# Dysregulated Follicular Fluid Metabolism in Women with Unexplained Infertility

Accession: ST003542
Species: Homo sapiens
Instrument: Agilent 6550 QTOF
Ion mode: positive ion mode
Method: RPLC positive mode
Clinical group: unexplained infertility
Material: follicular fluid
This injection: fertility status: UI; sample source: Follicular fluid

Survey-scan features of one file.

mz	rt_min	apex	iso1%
139.0349	17.62	8.2e2	-
133.9268	17.62	7.0e2	-
213.0159	17.62	6.2e2	-
117.0488	17.62	5.8e2	-
127.1218	17.62	5.4e2	-
201.0100	17.62	4.9e2	-
258.0427	17.62	4.8e2	-
158.0796	17.62	4.1e2	-
198.0038	17.62	3.5e2	-
197.0045	17.67	3.0e3	-
163.0343	17.67	2.6e3	-
181.0613	17.67	2.2e3	-
315.0121	17.67	1.1e3	-
200.0001	17.67	8.7e2	-
144.0643	17.67	8.2e2	-
255.0457	17.67	6.4e2	-
112.9685	17.67	6.1e2	-
199.0437	17.67	4.9e2	-
208.9826	17.67	3.8e2	-
436.8521	17.67	3.4e2	-
121.0238	17.70	3.6e3	-
180.0670	17.70	1.5e3	-
160.0534	17.70	1.1e3	-
189.9903	17.70	7.9e2	-
187.0619	17.70	6.0e2	-
211.0200	17.70	6.0e2	-
257.0419	17.72	2.3e3	-
195.0352	17.72	1.3e3	-
214.9707	17.72	9.3e2	-
276.9771	17.72	8.3e2	-
141.9584	17.72	7.0e2	-
229.0104	17.72	6.0e2	-
201.0036	17.72	4.3e2	-
117.9941	17.72	4.1e2	-
280.9091	17.72	4.0e2	-
143.0406	17.74	6.6e2	-
138.9897	17.74	4.6e2	-
183.0999	17.74	3.9e2	-
192.8437	17.74	3.8e2	-
101.0782	17.74	3.3e2	-
158.9724	17.75	2.3e3	-
131.1168	17.75	1.9e3	-
137.0671	17.75	8.0e2	-
172.0163	17.75	6.1e2	-
218.0217	17.75	5.9e2	-
136.9941	17.75	5.0e2	-
316.9684	17.75	3.9e2	-
122.0246	17.75	3.7e2	-
189.0675	17.75	3.1e2	-
206.9851	17.79	9.4e2	-
216.9670	17.79	5.1e2	-
452.8775	17.79	4.9e2	-
145.0336	17.79	3.3e2	-
129.0689	17.79	3.2e2	-
250.9810	17.79	2.6e2	-
239.0508	17.80	8.9e2	-
172.9882	17.80	5.9e2	-
108.0557	17.84	1.2e3	-
400.8567	17.84	3.3e2	-
434.8546	17.87	5.6e2	-
166.0498	17.87	4.6e2	-
287.0515	17.87	3.8e2	-
263.2369	17.87	2.8e2	-
140.0341	17.89	6.0e2	-
120.0538	17.89	6.0e2	-
157.0788	17.89	4.9e2	-
385.3439	17.89	4.5e2	-
147.1131	17.89	4.4e2	-
159.9740	17.89	3.5e2	-
150.9414	17.93	1.4e3	-
102.0545	17.93	4.2e2	-
133.9842	17.93	2.4e2	-
279.2302	17.94	4.9e2	-
200.0924	17.94	3.9e2	-
158.1160	17.94	3.2e2	-
159.0756	17.98	8.3e2	-
306.7628	17.98	4.8e2	-
158.1523	17.98	2.9e2	-
151.0372	17.99	4.1e2	-
190.8466	17.99	3.1e2	-
113.9629	18.01	1.5e3	-
227.0747	18.01	6.5e2	-
145.0666	18.01	6.0e2	-
144.9943	18.01	5.2e2	-
202.9992	18.01	3.2e2	-
201.0994	18.01	3.1e2	-
194.9637	18.04	4.0e2	-
164.0510	18.04	3.9e2	-
240.0842	18.04	3.4e2	-
137.0382	18.06	7.5e2	-
142.9825	18.06	6.0e2	-
179.1063	18.06	3.0e2	-
147.0449	18.07	1.5e3	-
189.9703	18.07	8.9e2	-
147.0531	18.09	9.8e2	-
156.9760	18.09	4.8e2	-
217.1072	18.09	4.6e2	-
164.9192	18.13	1.1e3	-
169.0853	18.16	3.8e2	-
368.7164	18.16	3.0e2	-
